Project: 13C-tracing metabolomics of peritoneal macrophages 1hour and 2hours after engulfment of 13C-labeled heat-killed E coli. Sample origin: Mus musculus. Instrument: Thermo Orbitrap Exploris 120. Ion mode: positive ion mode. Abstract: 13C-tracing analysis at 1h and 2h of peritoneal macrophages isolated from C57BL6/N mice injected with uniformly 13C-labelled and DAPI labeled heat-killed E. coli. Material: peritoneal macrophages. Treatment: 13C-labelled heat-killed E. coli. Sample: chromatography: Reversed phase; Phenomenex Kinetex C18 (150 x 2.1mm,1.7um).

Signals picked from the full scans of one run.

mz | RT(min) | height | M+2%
256.227 | 2.15 | 2.0e5 | -
250.119 | 2.15 | 1.6e5 | -
821.524 | 2.15 | 1.0e5 | -
278.209 | 2.15 | 1.0e5 | -
468.308 | 2.15 | 7.1e4 | -
466.535 | 2.15 | 5.2e4 | -
772.542 | 2.16 | 9.0e5 | 14
212.201 | 2.16 | 2.6e5 | -
524.275 | 2.16 | 2.0e5 | -
777.498 | 2.16 | 1.8e5 | -
783.573 | 2.16 | 1.5e5 | -
283.175 | 2.16 | 1.5e5 | -
119.086 | 2.16 | 1.0e5 | -
394.208 | 2.16 | 1.0e5 | -
560.369 | 2.16 | 6.3e4 | -
399.347 | 2.16 | 6.1e4 | -
434.807 | 2.16 | 4.6e4 | -
430.914 | 2.16 | 4.6e4 | -
813.685 | 2.16 | 8.8e5 | -
806.570 | 2.16 | 7.6e5 | -
733.471 | 2.16 | 3.1e5 | -
701.560 | 2.16 | 1.9e5 | -
239.149 | 2.16 | 1.1e5 | -
278.248 | 2.16 | 9.8e4 | -
371.227 | 2.16 | 7.7e4 | -
183.138 | 2.16 | 5.5e4 | -
798.631 | 2.16 | 5.3e4 | -
546.257 | 2.16 | 4.9e4 | -
723.541 | 2.16 | 4.8e4 | -
689.445 | 2.16 | 4.0e5 | -
253.264 | 2.16 | 2.4e5 | -
761.589 | 2.16 | 1.1e5 | -
335.219 | 2.16 | 8.8e4 | -
76.055 | 2.16 | 8.5e4 | -
539.390 | 2.16 | 8.4e4 | -
823.641 | 2.16 | 7.9e4 | -
748.528 | 2.16 | 5.5e4 | -
645.419 | 2.17 | 4.5e5 | 10
402.358 | 2.17 | 4.3e5 | -
71.163 | 2.17 | 8.2e4 | -
321.240 | 2.17 | 6.0e4 | -
191.143 | 2.17 | 1.2e5 | -
478.293 | 2.17 | 1.1e5 | -
66.271 | 2.17 | 9.1e4 | -
381.243 | 2.17 | 7.8e4 | -
112.520 | 2.17 | 4.6e4 | -
426.358 | 2.18 | 6.3e5 | -
601.393 | 2.18 | 5.2e5 | -
557.366 | 2.18 | 4.9e5 | -
460.233 | 2.18 | 1.1e5 | -
465.189 | 2.18 | 7.7e4 | -
195.123 | 2.18 | 6.6e4 | -
257.115 | 2.18 | 5.1e4 | -
369.225 | 2.18 | 4.7e4 | -
513.340 | 2.18 | 3.8e5 | -
288.253 | 2.18 | 2.3e5 | -
337.235 | 2.18 | 2.1e5 | -
183.080 | 2.18 | 1.6e5 | -
113.108 | 2.18 | 1.6e5 | -
378.212 | 2.18 | 1.1e5 | -
657.325 | 2.18 | 9.5e4 | -
114.075 | 2.18 | 5.6e4 | -
130.098 | 2.18 | 5.4e4 | -
128.082 | 2.18 | 5.0e4 | -
464.358 | 2.19 | 1.2e6 | -
469.314 | 2.19 | 3.8e5 | -
297.242 | 2.19 | 1.1e5 | -
191.179 | 2.19 | 7.3e4 | -
420.332 | 2.19 | 7.1e5 | -
307.188 | 2.19 | 4.8e5 | -
376.306 | 2.19 | 4.0e5 | -
401.341 | 2.19 | 2.4e5 | -
370.368 | 2.19 | 2.2e5 | -
425.287 | 2.19 | 2.2e5 | -
337.105 | 2.19 | 2.1e5 | -
381.261 | 2.19 | 2.0e5 | -
302.233 | 2.19 | 1.8e5 | -
637.469 | 2.19 | 1.8e5 | -
554.288 | 2.19 | 8.3e4 | -
285.206 | 2.19 | 6.9e4 | -
368.301 | 2.19 | 6.4e4 | -
474.249 | 2.19 | 5.5e4 | -
249.182 | 2.19 | 4.9e4 | -
392.289 | 2.19 | 4.8e4 | -
335.306 | 2.20 | 7.3e4 | -
227.201 | 2.20 | 6.2e4 | -
316.225 | 2.20 | 6.2e4 | -
332.331 | 2.20 | 9.5e5 | -
294.243 | 2.20 | 6.1e4 | -
590.322 | 2.20 | 5.6e4 | -
112.519 | 2.20 | 4.9e4 | -
99.056 | 2.20 | 5.9e5 | -
568.340 | 2.20 | 1.7e5 | -
281.248 | 2.20 | 1.2e5 | -
299.258 | 2.20 | 1.1e5 | -
689.560 | 2.20 | 1.1e5 | -
361.233 | 2.20 | 4.7e4 | -
193.122 | 2.21 | 2.0e5 | -
832.586 | 2.21 | 1.7e5 | -
789.621 | 2.21 | 1.5e5 | -
494.324 | 2.21 | 1.1e5 | -
428.373 | 2.21 | 9.8e4 | -
149.060 | 2.21 | 8.6e4 | -
244.227 | 2.21 | 5.2e4 | -
336.278 | 2.21 | 5.0e4 | -
292.224 | 2.21 | 5.0e4 | -
791.542 | 2.21 | 4.7e4 | -
530.288 | 2.22 | 4.2e5 | -
546.488 | 2.22 | 3.4e5 | -
716.523 | 2.22 | 3.3e5 | -
615.455 | 2.22 | 1.9e5 | -
201.185 | 2.22 | 1.5e5 | -
552.270 | 2.22 | 8.3e4 | -
112.520 | 2.22 | 7.8e4 | -
697.432 | 2.22 | 6.7e4 | -
793.558 | 2.22 | 6.5e4 | -
199.169 | 2.22 | 6.1e4 | -
270.243 | 2.22 | 5.1e4 | -
263.237 | 2.22 | 4.7e4 | -
675.419 | 2.22 | 1.0e5 | -
486.249 | 2.22 | 1.0e5 | -
767.542 | 2.22 | 7.2e4 | -
90.008 | 2.22 | 6.5e4 | -
399.348 | 2.22 | 6.2e4 | -
182.009 | 2.22 | 6.0e4 | -
653.406 | 2.23 | 1.4e5 | -
702.214 | 2.23 | 1.1e5 | -
452.322 | 2.23 | 5.6e4 | -
655.884 | 2.23 | 5.1e4 | -
631.393 | 2.24 | 2.4e5 | -
633.870 | 2.24 | 6.5e4 | -
175.097 | 2.24 | 5.1e4 | -
222.171 | 2.24 | 4.6e4 | -
609.380 | 2.24 | 3.0e5 | -
611.857 | 2.24 | 1.4e5 | -
809.587 | 2.24 | 1.0e5 | -
545.344 | 2.24 | 8.0e4 | -
617.933 | 2.24 | 6.8e4 | -
382.333 | 2.24 | 5.7e4 | -
506.288 | 2.24 | 5.7e4 | -
834.655 | 2.24 | 5.2e4 | -
587.367 | 2.25 | 4.6e5 | -
530.324 | 2.25 | 2.5e5 | -
589.844 | 2.25 | 1.5e5 | -
829.556 | 2.25 | 1.4e5 | -
238.217 | 2.25 | 1.3e5 | -
354.285 | 2.25 | 1.1e5 | -
818.604 | 2.25 | 1.0e5 | -
833.589 | 2.25 | 1.0e5 | -
566.322 | 2.25 | 6.8e4 | -
824.653 | 2.25 | 6.2e4 | -
805.556 | 2.25 | 5.6e4 | -
704.212 | 2.25 | 4.7e4 | -
327.214 | 2.25 | 4.6e4 | -
280.263 | 2.25 | 6.9e5 | -
565.353 | 2.25 | 5.4e5 | -
320.256 | 2.25 | 4.9e5 | -
720.591 | 2.25 | 3.6e5 | -
788.617 | 2.25 | 3.4e5 | -
835.667 | 2.25 | 2.5e5 | -
545.818 | 2.25 | 1.9e5 | -
567.831 | 2.25 | 1.6e5 | -
594.446 | 2.25 | 7.8e4 | -
596.422 | 2.25 | 7.0e4 | -
166.134 | 2.25 | 6.6e4 | -
195.160 | 2.25 | 5.9e4 | -
191.129 | 2.25 | 5.8e4 | -
552.306 | 2.25 | 5.8e4 | -
372.347 | 2.25 | 5.8e4 | -
220.156 | 2.25 | 5.5e4 | -
837.679 | 2.25 | 5.4e4 | -
703.576 | 2.25 | 5.4e4 | -
802.536 | 2.25 | 5.0e4 | -
81.595 | 2.25 | 4.7e4 | -
162.128 | 2.25 | 4.6e4 | -
153.114 | 2.25 | 6.9e5 | -
543.340 | 2.25 | 5.1e5 | -
167.129 | 2.25 | 3.2e5 | -
163.098 | 2.25 | 3.1e5 | -
165.113 | 2.25 | 3.0e5 | -
768.554 | 2.25 | 2.7e5 | 13
101.035 | 2.25 | 2.5e5 | -
194.140 | 2.25 | 1.7e5 | -
152.118 | 2.25 | 1.7e5 | -
192.124 | 2.25 | 1.4e5 | -
717.526 | 2.25 | 1.4e5 | -
179.093 | 2.25 | 1.3e5 | -
738.505 | 2.25 | 7.2e4 | -
467.102 | 2.25 | 7.0e4 | -
160.074 | 2.25 | 6.3e4 | -
166.097 | 2.25 | 5.7e4 | -
90.008 | 2.25 | 5.2e4 | -
445.120 | 2.25 | 5.0e4 | -
425.356 | 2.25 | 4.9e4 | -
397.333 | 2.25 | 4.9e4 | -
126.103 | 2.26 | 1.2e6 | -
128.118 | 2.26 | 1.1e6 | -
99.056 | 2.26 | 9.3e5 | -
87.092 | 2.26 | 9.0e5 | -
101.071 | 2.26 | 8.5e5 | -
